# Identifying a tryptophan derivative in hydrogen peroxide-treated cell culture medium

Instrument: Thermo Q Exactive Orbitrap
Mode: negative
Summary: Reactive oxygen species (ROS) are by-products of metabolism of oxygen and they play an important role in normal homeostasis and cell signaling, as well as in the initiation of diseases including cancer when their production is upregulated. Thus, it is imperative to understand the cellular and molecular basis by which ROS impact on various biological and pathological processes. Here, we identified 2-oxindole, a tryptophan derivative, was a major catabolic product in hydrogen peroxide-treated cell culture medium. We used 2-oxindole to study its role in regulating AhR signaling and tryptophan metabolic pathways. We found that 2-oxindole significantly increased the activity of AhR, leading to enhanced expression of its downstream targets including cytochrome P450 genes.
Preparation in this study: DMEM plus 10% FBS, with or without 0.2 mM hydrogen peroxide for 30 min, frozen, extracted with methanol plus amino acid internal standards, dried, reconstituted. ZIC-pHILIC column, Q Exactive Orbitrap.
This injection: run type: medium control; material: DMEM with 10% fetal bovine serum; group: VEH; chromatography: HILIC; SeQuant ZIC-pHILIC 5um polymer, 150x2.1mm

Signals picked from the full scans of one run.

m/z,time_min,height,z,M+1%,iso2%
107.9331,25.07,8.0e4,-,-,-
182.9549,25.07,3.2e4,-,-,-
389.8705,25.07,3.0e4,-,-,-
101.0232,25.07,2.8e4,-,-,-
123.0553,25.07,2.8e4,-,-,-
196.8662,25.07,2.1e4,-,-,-
224.9061,25.09,9.3e4,-,-,-
158.9432,25.09,4.9e4,-,-,-
81.0447,25.09,3.5e4,-,-,-
248.9272,25.09,2.2e4,-,-,-
180.9574,25.11,1.8e5,-,-,-
158.9337,25.11,1.3e5,-,-,-
160.9640,25.11,6.2e4,-,-,-
146.9854,25.11,5.3e4,-,-,-
68.0130,25.11,2.5e4,-,-,-
94.9928,25.11,2.4e4,-,-,-
91.0389,25.13,1.8e5,-,-,-
140.9646,25.13,1.3e5,1,14,15
94.9962,25.13,4.7e4,-,-,-
162.9208,25.15,7.9e4,-,-,-
101.9798,25.15,6.4e4,-,-,-
107.0352,25.19,1.9e5,-,-,-
118.9410,25.19,1.8e5,-,-,-
134.9845,25.19,9.2e4,-,-,-
132.0557,25.19,5.9e4,-,-,-
131.0353,25.19,5.0e4,-,-,-
145.0510,25.19,4.9e4,-,-,-
148.0507,25.19,4.2e4,-,-,-
133.0509,25.19,3.2e4,-,-,-
120.0557,25.19,2.8e4,-,-,-
121.0509,25.19,2.7e4,-,-,-
105.0447,25.19,2.5e4,-,-,-
175.0619,25.19,2.4e4,-,-,-
90.0087,25.19,2.3e4,-,-,-
118.0400,25.19,2.2e4,-,-,-
163.0617,25.21,4.2e4,-,-,-
150.0663,25.21,2.5e4,-,-,-
108.0193,25.21,2.2e4,-,-,-
149.0459,25.21,2.2e4,-,-,-
134.0350,25.23,2.8e4,-,-,-
178.9746,25.26,5.3e4,-,-,-
194.9516,25.28,5.3e4,-,-,-
94.9968,25.28,3.6e4,-,-,-
146.9650,25.37,2.0e5,-,-,-
116.9275,25.37,4.8e4,-,-,-
416.8424,25.40,6.4e4,-,-,-
154.9465,25.40,4.2e4,-,-,-
194.9052,25.40,2.8e4,-,-,-
173.9567,25.40,2.6e4,-,-,-
350.8704,25.42,6.8e4,-,-,-
250.9476,25.42,2.6e4,-,-,-
244.9056,25.44,1.7e5,-,-,-
310.8778,25.44,1.1e5,-,-,-
288.8957,25.44,3.0e4,-,-,-
174.9541,25.44,2.3e4,-,-,-
366.8443,25.47,4.7e4,-,-,-
432.8163,25.47,3.5e4,-,-,-
178.9333,25.49,1.0e5,-,-,-
326.8517,25.49,7.5e4,-,-,-
238.8886,25.49,4.4e4,-,-,-
448.7904,25.49,3.2e4,-,-,-
260.8797,25.51,1.4e5,-,-,-
304.8697,25.51,3.7e4,-,-,-
382.8184,25.51,3.0e4,-,-,-
464.7643,25.51,2.7e4,-,-,-
342.8255,25.54,6.6e4,-,-,-
404.8260,25.54,2.2e4,-,-,-
398.7923,25.56,2.7e4,-,-,-
98.9657,25.59,3.0e4,-,-,-
91.0389,25.63,1.8e5,-,-,-
125.8992,25.66,8.9e4,-,-,-
156.9511,25.66,5.6e4,-,-,-
93.0178,25.69,6.8e4,-,-,-
125.8981,25.69,5.9e4,-,-,-
496.7126,25.69,2.9e4,-,-,-
244.9315,25.69,2.5e4,-,-,-
161.9565,25.69,2.4e4,-,-,-
174.9144,25.69,2.3e4,-,-,-
156.9386,25.71,1.8e5,1,17,-
116.9812,25.71,1.7e5,-,-,-
282.8877,25.71,8.8e4,-,-,-
160.9851,25.71,7.2e4,-,-,-
117.9537,25.71,5.2e4,-,-,-
236.9266,25.71,4.7e4,-,-,-
140.0043,25.71,4.5e4,-,-,-
96.0015,25.71,4.2e4,-,-,-
458.7564,25.71,3.7e4,-,-,-
212.9055,25.71,3.1e4,-,-,-
72.9798,25.71,2.8e4,-,-,-
314.8511,25.71,2.7e4,-,-,-
117.0273,25.71,2.5e4,-,-,-
200.9413,25.73,1.5e5,-,-,-
117.9618,25.73,1.4e5,-,-,-
74.9667,25.73,1.3e5,-,-,-
420.8003,25.73,1.1e5,-,-,-
536.7313,25.73,7.3e4,-,-,-
474.7303,25.73,6.6e4,-,-,-
360.8624,25.73,5.7e4,-,-,-
360.7978,25.73,5.2e4,-,-,-
382.8444,25.73,4.7e4,-,-,-
